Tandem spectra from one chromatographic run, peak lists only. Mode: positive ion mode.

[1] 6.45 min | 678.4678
S, > 50 % at m/z 365.1341	678.4753.
M, 10–50 % at m/z 337.1027	338.1045	366.1391.
W, ≤ 10 % at m/z 120.0937	123.1171	163.0733	164.0782	203.0889	221.1295	227.1397	235.1313	275.1638	349.1864	367.1398	411.2585	454.3387	455.3483	473.3621	479.2892	509.2581	647.4008	661.4474	662.4710.

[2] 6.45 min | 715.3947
S, > 50 % at m/z 455.3703.
M, 10–50 % at m/z 143.1079	184.0720	365.1367	456.3797	457.3793.
W, ≤ 10 % at m/z 99.0426	133.1044	161.1308	212.1522	227.1293	240.9581	258.1828	293.2043	311.1828	342.3471	353.2176	356.2056	370.2319	371.1585	375.2488	491.3378	527.3214	534.2974	548.7503	681.4535	712.4924	713.4184.

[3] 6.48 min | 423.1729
S, > 50 % at m/z 423.1758.
M, 10–50 % at m/z 421.2815.
W, ≤ 10 % at m/z 96.0950	105.0326	119.0929	133.0866	151.0891	155.1036	159.1131	168.1301	177.1135	185.1335	210.1213	221.1176	233.1527	239.1407	245.2307	257.1775	264.2072	273.1261	279.2329	297.0313	301.1376	339.2164	358.2233	402.1739	404.2050	408.3350.

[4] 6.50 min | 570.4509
S, > 50 % at m/z 570.4551.
M, 10–50 % at m/z 177.1132	221.1343	271.2612	371.2281	551.4075	553.4327	554.4280	568.4427.
W, ≤ 10 % at m/z 113.1327	120.0756	125.0941	133.0870	139.0681	161.1156	187.1161	208.1346	211.1225	219.1207	243.1449	245.2170	259.0780	265.1628	287.2586	321.1894	365.1320	466.3691	568.3196.

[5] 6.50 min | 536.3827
S, > 50 % at m/z 536.3875.
M, 10–50 % at m/z 133.0858	261.1059	293.2083	417.2491	520.3353	527.8719	528.3789	528.8731	530.3573	530.8532	534.3403.
W, ≤ 10 % at m/z 146.0993	177.1163	190.1361	237.0913	289.1689	303.2586	337.1032	409.2248	466.5179	484.3294	491.1966	505.8634	516.8232	517.3092	529.8809	533.3006.

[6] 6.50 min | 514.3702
S, > 50 % at m/z 514.3761.
M, 10–50 % at m/z 133.0889	227.1247	243.1533	289.1791	311.2248	406.2480	417.2406	483.8493	497.3454	498.3431	505.8609	506.3647	506.8637	508.3424	508.8383	512.3223	512.3978	512.8304.
W, ≤ 10 % at m/z 102.0628	146.1014	190.1169	228.1322	245.1336	276.1627	329.1890	495.3482	510.8353.

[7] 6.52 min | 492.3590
S, > 50 % at m/z 483.8503	492.3630.
M, 10–50 % at m/z 133.0871	395.2212	450.8072	461.8356	484.3478	486.3303	486.8309	490.3074	490.8109.
W, ≤ 10 % at m/z 124.0778	125.0952	148.0572	152.0732	177.1133	221.1384	343.2232	361.7365	392.7311	395.7262	398.4143	406.2516	455.3455	475.3477	484.8519	485.3553	487.3270.

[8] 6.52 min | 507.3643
S, > 50 % at m/z 507.3629.
M, 10–50 % at m/z 95.0862	133.0839	143.1062	183.2287	221.1324	232.1339	235.8227	237.1557	241.1288	261.0595	328.2087	406.2541	407.2634	409.2532	414.7530	415.2649	417.7359	473.2843	489.3590	491.3579	497.3540	497.8539	498.8519	504.3589	505.3166	505.8105	505.8616.

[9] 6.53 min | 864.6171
S, > 50 % at m/z 864.6246.
M, 10–50 % at m/z 847.5965.
W, ≤ 10 % at m/z 133.0864	153.0898	167.1391	207.1778	213.2221	219.1355	221.1591	222.1439	229.0665	239.0916	283.1625	315.2821	354.2325	415.1382	465.2436	515.2292	569.3008	599.2715	601.2979	611.3728	622.3644	844.5190	848.6001	861.6061	862.5580	862.6258.

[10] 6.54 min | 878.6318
S, > 50 % at m/z 878.6411.
W, ≤ 10 % at m/z 131.0675	157.0999	169.0931	176.1269	192.0600	221.1384	235.1302	278.1950	309.1884	315.3174	330.1891	397.1850	479.2849	523.6663	533.1905	558.8514	619.3893	635.4069	639.4426	666.3141	806.0528	861.6178	862.6149	864.5421	874.5598	875.5143	876.6241.

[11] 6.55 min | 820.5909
S, > 50 % at m/z 820.6000.
M, 10–50 % at m/z 803.5647.
W, ≤ 10 % at m/z 132.8511	133.0844	155.1507	175.0967	209.0535	221.1349	261.2136	265.1615	301.3091	307.2288	315.2950	395.1667	427.1474	428.2017	530.3193	544.3346	602.7903	635.3680	673.9308	738.4981	804.5812	805.5692	812.4660	817.4715	817.5836	818.5864.

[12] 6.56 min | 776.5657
S, > 50 % at m/z 776.5715.
M, 10–50 % at m/z 759.5423.
W, ≤ 10 % at m/z 107.0471	117.0923	131.0880	133.0850	161.1190	177.1122	213.2191	221.1391	257.2466	265.1621	271.2651	309.1945	315.2846	319.1877	353.2192	355.2249	365.1369	397.2398	415.2514	431.2433	468.8955	621.5906	715.5287	760.5443	773.5602	774.5623.

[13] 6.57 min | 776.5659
S, > 50 % at m/z 776.5732.
M, 10–50 % at m/z 773.5663.
W, ≤ 10 % at m/z 126.0990	131.0857	133.0865	134.0869	144.0901	145.0997	175.0929	177.1115	187.1434	195.1402	207.1864	242.1477	301.2712	315.2898	358.2045	461.2800	466.3376	513.3400	579.4352	587.7826	617.3649	759.5386	760.5475	761.5571	774.4456	774.5740.

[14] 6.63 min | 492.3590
S, > 50 % at m/z 483.8469	492.3619.
M, 10–50 % at m/z 133.0861	384.2357	392.7451	395.2253	443.8069	484.3506	484.8522	486.3256	486.8314	489.3651.
W, ≤ 10 % at m/z 102.0703	177.1127	221.1382	257.2415	271.2686	301.2756	393.2470	395.7224	443.2819	446.2789	461.8357	464.3202	485.3627	487.3340	489.3224	490.3225.

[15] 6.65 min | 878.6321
S, > 50 % at m/z 878.6398.
M, 10–50 % at m/z 781.5279.
W, ≤ 10 % at m/z 113.1293	119.0789	131.0713	133.0887	161.1282	169.0826	267.1786	309.1972	312.1900	315.2888	462.7466	543.3254	551.2818	645.7318	679.4094	721.4170	763.5165	782.5280	783.5258	817.5752	818.5728	861.6105	862.6201	863.6185	864.6138	876.5627.

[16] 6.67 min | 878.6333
S, > 50 % at m/z 878.6398.
W, ≤ 10 % at m/z 143.1774	147.0789	177.1113	178.0820	179.0809	201.1244	213.1465	229.1236	257.1009	271.2623	297.1135	330.2322	353.1725	378.1733	397.2477	399.2915	539.7705	584.6150	697.4297	781.5419	817.5916	861.6160	862.6199	863.6154	874.5345	875.4685	876.4615.

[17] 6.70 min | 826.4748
S, > 50 % at m/z 826.4816.
M, 10–50 % at m/z 221.0834.
W, ≤ 10 % at m/z 103.0205	119.0132	133.0842	145.0683	147.0469	161.0980	169.0284	189.0930	191.0734	222.0852	223.0727	223.1077	229.1394	235.0983	239.0946	240.0922	241.0910	242.0952	279.1206	547.3293	587.3080	629.3557	630.3572	631.3489	639.4124	809.4559.

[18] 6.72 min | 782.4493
S, > 50 % at m/z 782.4567.
M, 10–50 % at m/z 147.0463	239.0944	585.3287.
W, ≤ 10 % at m/z 103.0205	104.0208	117.0726	145.0661	148.0485	175.1019	191.0722	192.0743	193.0696	221.0834	222.0870	223.0796	235.1007	240.0937	241.0909	279.1237	323.1516	367.1808	441.2587	543.2792	586.3314	587.3315	765.4333	766.4333.

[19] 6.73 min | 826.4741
S, > 50 % at m/z 826.4812.
M, 10–50 % at m/z 147.0471	221.0827	239.0938	629.3600.
W, ≤ 10 % at m/z 95.0513	133.0825	171.1066	173.0978	191.0744	223.0714	229.1408	241.0929	321.1728	450.7859	455.3110	467.3700	485.3778	495.3827	507.4006	585.3276	586.3422	588.2984	630.3593	681.8871	810.4708	810.5179	823.5807.

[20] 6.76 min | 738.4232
S, > 50 % at m/z 738.4305.
M, 10–50 % at m/z 103.0199	147.0475	221.0846	239.0942	541.3034	542.3057.
W, ≤ 10 % at m/z 101.0420	133.0856	145.0693	189.0959	191.0736	222.0881	223.0822	227.1247	235.0988	236.0967	240.0906	241.0930	265.1100	279.1258	309.1373	323.1543	367.1813	497.2772	499.2535	543.3054	705.3887.

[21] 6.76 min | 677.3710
S, > 50 % at m/z 147.0463	191.0732	365.1330	497.2767.
M, 10–50 % at m/z 103.0207	145.0660	148.0479	161.1000	192.0744	235.0992	239.0960	265.1110	279.1242	337.1050	353.1596	365.1995	366.1381	455.2333	456.2334	498.2830.
W, ≤ 10 % at m/z 117.0731	163.0766	189.0935	205.1218	227.1246	263.1032	323.1499	499.2750.

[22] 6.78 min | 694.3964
S, > 50 % at m/z 694.4025.
M, 10–50 % at m/z 103.0200	147.0458	355.2793	497.2762.
W, ≤ 10 % at m/z 133.0866	161.0995	177.1098	189.0939	191.0709	221.0859	235.1027	237.0924	239.0942	265.1123	279.1267	323.1517	353.1616	365.1358	411.2145	453.2468	454.2484	455.2301	498.2797	499.2743	677.3775	678.3762	692.4363.

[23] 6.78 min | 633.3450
S, > 50 % at m/z 147.0468	191.0716	235.0988	453.2488.
M, 10–50 % at m/z 103.0204	117.0717	129.0722	145.0683	189.0965	192.0742	239.0940	277.1481	279.1285	309.1357	321.1647	365.1970	411.2053	454.2563.
W, ≤ 10 % at m/z 101.0433	161.0985	165.0569	205.1295	237.0897	240.0981	265.1648	351.1581	455.2471	630.2842.

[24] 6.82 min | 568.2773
S, > 50 % at m/z 371.2263	553.4295	568.2816.
M, 10–50 % at m/z 133.0855	177.1106	221.1390	265.1650	315.2884	372.2278	554.4307.
W, ≤ 10 % at m/z 89.0568	147.0489	161.1182	183.2123	271.2668	272.2726	309.1884	327.1980	353.2188	365.2008	509.4031	566.3277.

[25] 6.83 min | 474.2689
S, > 50 % at m/z 277.1466.
M, 10–50 % at m/z 189.0938	278.1475.
W, ≤ 10 % at m/z 103.0204	147.0465	235.0987	279.1454.

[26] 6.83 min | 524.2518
S, > 50 % at m/z 327.2025	509.4031	524.2560.
M, 10–50 % at m/z 133.0861	177.1103	221.1379	328.2068	510.4091.
W, ≤ 10 % at m/z 239.1484	265.1643	283.1742	315.2875	421.3517	521.2145.

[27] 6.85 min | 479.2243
S, > 50 % at m/z 479.2278.
M, 10–50 % at m/z 283.1757	465.3778.
W, ≤ 10 % at m/z 133.0858	177.1124	183.2113	195.1224	221.1406	239.1471	277.1468	278.1481	279.1462	284.1822	315.2859	421.3499	466.3795	477.3260.

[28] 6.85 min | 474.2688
S, > 50 % at m/z 277.1461.
M, 10–50 % at m/z 189.0937	278.1481.
W, ≤ 10 % at m/z 103.0217	145.0671	147.0464	161.0976	190.0954	221.0827	235.0990	279.1462.

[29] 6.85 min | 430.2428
S, > 50 % at m/z 233.1198.
M, 10–50 % at m/z 234.1218	323.1678.
W, ≤ 10 % at m/z 101.0385	145.0665	191.0722	235.1183	395.3665	396.3688	413.3769.

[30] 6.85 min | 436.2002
S, > 50 % at m/z 239.1486	421.3506.
M, 10–50 % at m/z 133.0853	177.1114	422.3538	436.2017.
W, ≤ 10 % at m/z 151.0974	183.2086	195.1195	221.1360	240.1528.

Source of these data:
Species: Homo sapiens
Mass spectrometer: maXis
Material: skin swab
Data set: Topobiographical molecular analysis of human skin
